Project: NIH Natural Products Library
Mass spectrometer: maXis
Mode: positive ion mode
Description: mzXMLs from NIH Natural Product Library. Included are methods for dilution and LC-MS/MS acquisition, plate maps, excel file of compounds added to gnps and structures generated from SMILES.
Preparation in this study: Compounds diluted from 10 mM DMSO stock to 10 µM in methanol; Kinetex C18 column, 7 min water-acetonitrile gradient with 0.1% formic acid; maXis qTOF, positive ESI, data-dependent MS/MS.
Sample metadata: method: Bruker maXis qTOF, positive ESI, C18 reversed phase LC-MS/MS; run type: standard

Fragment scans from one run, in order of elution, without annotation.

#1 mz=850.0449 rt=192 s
peak_list = [(807.987, 100), (572.759, 56), (574.828, 42), (669.022, 42), (676.027, 38), (384.185, 36), (731.913, 36), (563.962, 31), (706.099, 31), (808.998, 30)]

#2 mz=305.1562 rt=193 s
peak_list = [(305.157, 100), (198.992, 43), (121.042, 39), (278.300, 31)]

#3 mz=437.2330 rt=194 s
peak_list = [(437.233, 100), (199.042, 29), (377.195, 29), (266.017, 24), (291.074, 23), (197.059, 23), (342.847, 21), (398.020, 19), (341.021, 18)]

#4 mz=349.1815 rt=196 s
peak_list = [(349.183, 100), (208.934, 24), (136.975, 16), (319.172, 16), (171.059, 15), (295.019, 14), (212.085, 12), (226.963, 11), (346.371, 11), (263.886, 9)]

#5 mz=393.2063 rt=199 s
peak_list = [(393.209, 100), (247.000, 15), (186.917, 11), (391.673, 10), (268.050, 9), (359.892, 9), (110.971, 8), (117.116, 8), (230.920, 6), (276.702, 6)]

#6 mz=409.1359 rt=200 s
peak_list = [(216.062, 100), (245.002, 22), (234.924, 19), (169.050, 16), (339.219, 16), (327.219, 15), (216.104, 14), (202.950, 13), (359.246, 13), (282.898, 12)]

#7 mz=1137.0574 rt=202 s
peak_list = [(216.063, 100), (217.069, 21), (943.983, 18), (127.162, 8), (403.068, 7), (634.144, 7), (944.718, 7), (143.890, 7), (813.655, 7), (675.913, 7)]

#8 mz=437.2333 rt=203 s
peak_list = [(437.238, 100), (383.367, 17), (287.844, 16), (255.104, 14), (409.877, 12), (345.983, 12), (352.709, 12), (255.165, 11), (188.010, 11), (288.810, 10)]

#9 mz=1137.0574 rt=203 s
peak_list = [(216.063, 100), (217.067, 23), (140.081, 12), (319.876, 10), (107.963, 9), (115.955, 8), (200.195, 8), (926.557, 7), (557.759, 7), (832.744, 7)]

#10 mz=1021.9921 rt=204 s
peak_list = [(943.999, 100), (428.902, 58), (945.005, 43), (635.743, 40), (227.074, 39), (678.710, 39), (889.863, 38), (945.048, 37), (646.249, 35), (707.062, 34)]

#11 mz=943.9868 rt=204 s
peak_list = [(943.989, 100), (480.978, 48), (451.513, 44), (203.160, 40), (223.091, 32), (614.840, 26), (534.131, 25), (785.270, 25), (560.974, 25), (588.383, 23)]

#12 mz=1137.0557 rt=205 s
peak_list = [(216.064, 100), (217.066, 17), (943.996, 11), (171.801, 7), (168.150, 7), (176.069, 6), (216.025, 6), (621.913, 6), (180.168, 6), (900.480, 6)]

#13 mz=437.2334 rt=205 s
peak_list = [(437.238, 100), (246.975, 41), (295.177, 39), (385.196, 38), (296.087, 31), (342.968, 28), (177.995, 27), (300.939, 25), (315.714, 24), (286.983, 23)]

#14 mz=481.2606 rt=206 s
peak_list = [(481.260, 100), (188.062, 11), (339.806, 10), (341.242, 10), (369.152, 10), (234.951, 9), (314.962, 9), (301.897, 9), (220.935, 8), (447.336, 8)]

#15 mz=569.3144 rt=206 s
peak_list = [(569.311, 100), (358.960, 70), (231.995, 63), (328.073, 57), (400.793, 51), (319.962, 49), (375.180, 46), (286.904, 44), (333.023, 44), (242.147, 43)]

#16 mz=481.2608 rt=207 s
peak_list = [(481.264, 100), (389.922, 22), (255.811, 19), (285.791, 19), (370.929, 19), (199.093, 18), (325.928, 18), (339.993, 18), (206.988, 17), (258.847, 15)]

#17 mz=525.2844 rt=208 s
peak_list = [(525.286, 100), (516.275, 12), (97.013, 9), (321.930, 9), (334.161, 8), (485.700, 8), (316.062, 8), (214.110, 8), (146.039, 7), (269.862, 7)]

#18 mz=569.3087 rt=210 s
peak_list = [(569.317, 100), (399.933, 14), (275.895, 13), (162.944, 13), (199.082, 12), (170.962, 12), (303.968, 12), (317.173, 12), (232.966, 11), (307.849, 11)]

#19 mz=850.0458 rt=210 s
peak_list = [(807.982, 100), (135.004, 42), (172.036, 38), (283.012, 38), (547.922, 38), (305.977, 37), (513.790, 37), (655.949, 33), (451.966, 32), (808.400, 31)]

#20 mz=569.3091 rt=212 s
peak_list = [(569.310, 100), (376.983, 38), (367.830, 37), (166.929, 33), (388.905, 31), (306.834, 28), (134.953, 27), (176.069, 25), (200.979, 25), (326.014, 25)]

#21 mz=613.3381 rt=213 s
peak_list = [(613.335, 100), (222.990, 20), (222.954, 20), (568.769, 20), (156.954, 19), (343.924, 19), (235.091, 18), (295.020, 18), (505.764, 16), (509.787, 16)]

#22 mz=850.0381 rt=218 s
peak_list = [(808.002, 100), (236.960, 78), (214.961, 61), (810.011, 53), (430.503, 39), (502.016, 38), (411.947, 36), (542.814, 36), (107.968, 35), (598.589, 34)]

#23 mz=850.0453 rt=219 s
peak_list = [(807.993, 100), (451.095, 27), (724.823, 25), (810.008, 25), (575.826, 22), (655.970, 22), (356.874, 22), (689.554, 21), (342.913, 20), (515.009, 19)]

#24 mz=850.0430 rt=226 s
peak_list = [(807.983, 100), (129.987, 39), (448.958, 39), (390.905, 38), (425.230, 35), (576.978, 35), (655.975, 35), (516.926, 34), (584.354, 34), (678.871, 34)]

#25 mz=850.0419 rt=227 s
peak_list = [(808.004, 100), (514.111, 44), (419.788, 42), (808.067, 40), (431.960, 38), (437.215, 38), (227.924, 37), (809.010, 37), (675.991, 36), (814.683, 33)]

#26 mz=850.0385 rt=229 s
peak_list = [(807.998, 100), (428.853, 40), (777.914, 32), (175.073, 31), (804.913, 30), (327.860, 28), (134.999, 27), (233.221, 27), (339.944, 24), (452.935, 24)]

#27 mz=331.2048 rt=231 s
peak_list = [(329.209, 100), (176.902, 94), (238.218, 84), (208.949, 82), (278.895, 43)]

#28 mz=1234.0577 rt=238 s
peak_list = [(313.068, 100), (314.072, 38), (312.030, 18), (315.743, 14), (943.980, 14), (564.865, 13), (593.196, 12), (1079.642, 12), (1216.757, 12), (135.006, 11)]

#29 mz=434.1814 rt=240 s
peak_list = [(434.188, 100), (295.996, 60), (308.999, 56), (297.304, 55), (376.029, 48), (365.075, 47), (282.048, 45), (284.987, 45), (336.902, 42), (366.050, 42)]

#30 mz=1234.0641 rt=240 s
peak_list = [(313.069, 100), (314.069, 35), (854.491, 16), (943.979, 15), (315.080, 14), (375.086, 11), (597.081, 11), (540.021, 10), (664.823, 10), (199.099, 10)]

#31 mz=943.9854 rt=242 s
peak_list = [(943.994, 100), (796.476, 44), (106.021, 40), (447.917, 40), (412.427, 37), (827.394, 37), (605.916, 36), (165.009, 35), (213.008, 34), (379.212, 34)]

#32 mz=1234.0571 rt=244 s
peak_list = [(313.066, 100), (314.073, 24), (315.081, 16), (310.120, 13), (312.195, 13), (145.146, 12), (791.356, 12), (313.163, 11), (186.814, 11), (363.746, 11)]

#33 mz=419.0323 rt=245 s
peak_list = [(204.009, 100), (359.015, 76), (125.830, 54), (361.010, 54), (186.031, 52), (128.025, 51), (176.009, 45), (131.060, 43), (142.007, 43), (124.021, 42)]

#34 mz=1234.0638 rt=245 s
peak_list = [(313.070, 100), (314.077, 18), (309.030, 17), (397.044, 14), (254.209, 12), (568.969, 11), (231.099, 11), (228.029, 10), (575.979, 10), (944.008, 10)]

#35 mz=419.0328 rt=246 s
peak_list = [(182.028, 100), (179.000, 87), (204.008, 80), (359.005, 79), (149.033, 61), (164.029, 59), (301.005, 58), (307.155, 58), (178.941, 57), (152.014, 56)]

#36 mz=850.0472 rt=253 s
peak_list = [(807.991, 100), (630.729, 37), (267.900, 36), (697.090, 28), (809.011, 27), (638.456, 26), (322.766, 25), (671.114, 25), (235.091, 25), (133.984, 24)]

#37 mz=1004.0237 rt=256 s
peak_list = [(943.992, 100), (783.548, 66), (860.693, 54), (669.280, 49), (524.825, 43), (945.023, 41), (459.038, 39), (690.118, 39), (509.733, 36), (666.045, 36)]

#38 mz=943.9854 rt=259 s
peak_list = [(943.977, 100), (701.069, 46), (158.960, 44), (751.693, 44), (694.009, 37), (396.057, 36), (431.979, 36), (516.166, 36), (532.155, 36), (834.727, 36)]

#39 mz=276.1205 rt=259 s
peak_list = [(205.087, 100), (162.072, 40), (131.047, 26), (159.075, 25), (169.952, 24), (105.074, 23), (212.015, 22), (121.067, 21), (177.088, 20), (206.091, 19)]

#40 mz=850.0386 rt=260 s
peak_list = [(675.981, 100), (808.004, 75), (675.903, 57), (590.746, 45), (809.012, 45), (319.944, 44), (317.890, 43), (462.966, 43), (674.693, 39), (257.938, 38)]

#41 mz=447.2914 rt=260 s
peak_list = [(447.289, 100), (260.004, 20), (320.974, 18), (364.346, 18), (149.078, 15), (298.362, 15), (201.083, 14), (338.219, 14), (313.949, 13), (192.990, 13)]

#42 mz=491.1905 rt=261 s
peak_list = [(130.065, 100), (146.062, 32), (189.087, 25), (170.067, 24), (350.898, 23), (144.069, 21), (264.902, 21), (221.927, 20), (252.976, 20), (274.891, 19)]

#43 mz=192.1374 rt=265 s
peak_list = [(192.137, 100), (176.931, 35), (165.113, 34), (174.951, 34), (100.079, 32), (117.053, 31), (101.105, 29), (155.089, 29), (134.944, 28), (132.963, 26)]

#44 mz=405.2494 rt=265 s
peak_list = [(214.120, 100), (215.123, 30), (213.155, 12), (200.105, 11), (393.064, 11), (277.149, 10), (299.174, 10), (274.033, 9), (257.175, 9), (162.059, 8)]

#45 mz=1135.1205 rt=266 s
peak_list = [(214.122, 100), (215.122, 23), (109.026, 12), (213.877, 9), (578.182, 9), (129.876, 9), (133.984, 8), (736.875, 8), (587.799, 8), (748.885, 8)]

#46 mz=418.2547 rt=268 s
peak_list = [(230.097, 100), (227.122, 80), (228.230, 50), (214.121, 49), (257.909, 48), (285.155, 48), (112.957, 44), (307.075, 42), (276.100, 40), (337.070, 38)]

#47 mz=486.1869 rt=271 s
peak_list = [(295.057, 100), (214.116, 79), (296.061, 52), (350.045, 24), (215.133, 22), (297.239, 21), (344.094, 20), (276.087, 19), (329.054, 19), (319.923, 18)]

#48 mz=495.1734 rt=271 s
peak_list = [(146.060, 100), (231.102, 81), (302.143, 72), (174.054, 71), (205.086, 60), (276.146, 36), (150.054, 35), (264.135, 33), (148.043, 31), (158.053, 31)]

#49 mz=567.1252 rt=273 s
peak_list = [(295.058, 100), (296.063, 41), (218.230, 37), (347.049, 36), (231.107, 34), (279.240, 31), (488.379, 31), (414.062, 29), (296.114, 29), (139.032, 28)]

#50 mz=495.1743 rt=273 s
peak_list = [(231.105, 100), (146.059, 77), (205.086, 56), (174.053, 47), (302.131, 41), (148.038, 39), (202.051, 39), (203.105, 34), (159.077, 33), (277.136, 26)]

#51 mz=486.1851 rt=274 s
peak_list = [(214.119, 100), (295.057, 77), (127.092, 34), (215.133, 33), (302.000, 33), (158.103, 32), (216.071, 31), (272.021, 30), (277.142, 30), (440.333, 29)]

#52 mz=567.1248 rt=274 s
peak_list = [(295.057, 100), (246.959, 26), (469.174, 25), (216.021, 24), (251.076, 24), (226.951, 23), (329.032, 23), (115.035, 22), (294.268, 22), (412.811, 21)]

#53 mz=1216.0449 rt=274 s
peak_list = [(295.058, 100), (296.063, 22), (513.050, 9), (421.130, 9), (968.886, 9), (600.392, 8), (838.128, 8), (238.878, 8), (297.067, 7), (922.079, 7)]

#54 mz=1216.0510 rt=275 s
peak_list = [(295.060, 100), (889.078, 20), (951.667, 20), (264.824, 19), (426.798, 18), (296.056, 16), (625.243, 16), (839.950, 16), (944.008, 16), (277.166, 15)]

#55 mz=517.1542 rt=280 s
peak_list = [(214.069, 100), (214.089, 59), (331.184, 54), (170.141, 53), (282.078, 48), (198.058, 47), (359.390, 46), (141.060, 44), (242.048, 44), (297.009, 43)]

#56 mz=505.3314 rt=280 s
peak_list = [(505.335, 100), (503.322, 58), (175.030, 20), (223.236, 20), (167.027, 20), (297.981, 19), (502.520, 19), (119.082, 18), (136.082, 18), (335.221, 18)]

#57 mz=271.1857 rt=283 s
peak_list = [(258.053, 100), (257.050, 50), (217.076, 50), (172.018, 44), (212.050, 43), (217.051, 42), (175.038, 41), (198.936, 41), (185.055, 40), (214.119, 40)]

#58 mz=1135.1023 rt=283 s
peak_list = [(214.120, 100), (418.142, 23), (658.955, 22), (474.982, 21), (104.030, 21), (842.496, 20), (216.056, 20), (215.124, 18), (333.103, 18), (112.052, 18)]

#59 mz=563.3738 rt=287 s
peak_list = [(563.380, 100), (333.023, 16), (523.066, 14), (134.976, 13), (332.087, 11), (534.117, 11), (190.949, 11), (362.149, 11), (250.181, 11), (491.939, 11)]

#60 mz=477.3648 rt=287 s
peak_list = [(250.178, 100), (251.182, 68), (252.188, 37), (249.078, 32), (251.102, 30), (324.951, 30), (130.066, 27), (210.113, 27), (424.163, 26), (103.020, 25)]
